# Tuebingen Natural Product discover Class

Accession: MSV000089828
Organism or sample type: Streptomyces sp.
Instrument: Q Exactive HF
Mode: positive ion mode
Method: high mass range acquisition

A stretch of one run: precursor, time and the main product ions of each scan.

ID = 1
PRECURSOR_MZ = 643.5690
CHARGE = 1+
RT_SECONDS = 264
MZ	Abund
58.0658	0.09
91.0546	0.25
212.2371	0.17
304.2993	1.00

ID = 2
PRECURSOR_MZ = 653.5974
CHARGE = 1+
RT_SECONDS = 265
MZ	Abund
58.0658	0.12
91.0546	0.32
212.2370	0.21
304.2993	1.00

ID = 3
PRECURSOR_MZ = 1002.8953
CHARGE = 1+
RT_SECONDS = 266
MZ	Abund
91.0546	0.19
212.2368	0.11
303.3050	0.06
303.3474	0.08
304.2993	1.00
725.1897	0.04

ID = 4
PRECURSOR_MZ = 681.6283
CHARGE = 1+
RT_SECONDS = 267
MZ	Abund
58.0629	0.05
58.0658	0.25
67.0815	0.04
91.0545	0.64
212.2366	0.14
218.9669	0.21
218.9922	0.10
240.2684	0.24
304.2990	1.00
332.3306	0.98

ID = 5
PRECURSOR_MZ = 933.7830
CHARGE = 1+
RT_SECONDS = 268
MZ	Abund
91.0547	0.31
212.2371	0.20
218.9955	0.09
304.2996	1.00

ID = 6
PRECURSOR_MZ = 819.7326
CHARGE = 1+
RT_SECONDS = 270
MZ	Abund
58.0657	0.11
91.0545	0.25
97.0655	0.04
212.2366	0.17
218.1419	0.21
218.1685	0.12
301.7510	0.05
303.3228	0.06
304.2994	1.00

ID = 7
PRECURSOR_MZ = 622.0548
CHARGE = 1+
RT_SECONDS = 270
MZ	Abund
95.8988	0.02
219.0035	0.11
266.1804	0.02
303.3270	0.04
357.0056	0.11
375.0161	0.07
433.8245	0.02
579.0325	0.11
622.0548	1.00

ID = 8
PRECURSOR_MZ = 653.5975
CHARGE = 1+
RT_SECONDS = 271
MZ	Abund
58.0658	0.11
91.0546	0.31
212.2370	0.19
304.2993	1.00

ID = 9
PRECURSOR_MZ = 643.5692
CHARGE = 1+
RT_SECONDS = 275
MZ	Abund
58.0658	0.11
91.0546	0.33
212.2372	0.20
304.2994	1.00

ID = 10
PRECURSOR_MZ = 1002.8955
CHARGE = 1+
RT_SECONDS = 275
MZ	Abund
91.0547	0.20
212.2362	0.18
304.2995	1.00

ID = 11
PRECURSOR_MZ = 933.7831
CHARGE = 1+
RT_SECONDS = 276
MZ	Abund
91.0546	0.32
212.2370	0.20
303.3159	0.05
304.2995	1.00

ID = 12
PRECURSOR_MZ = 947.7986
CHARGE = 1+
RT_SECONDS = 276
MZ	Abund
91.0546	0.26
212.2371	0.20
219.0031	0.13
304.2994	1.00
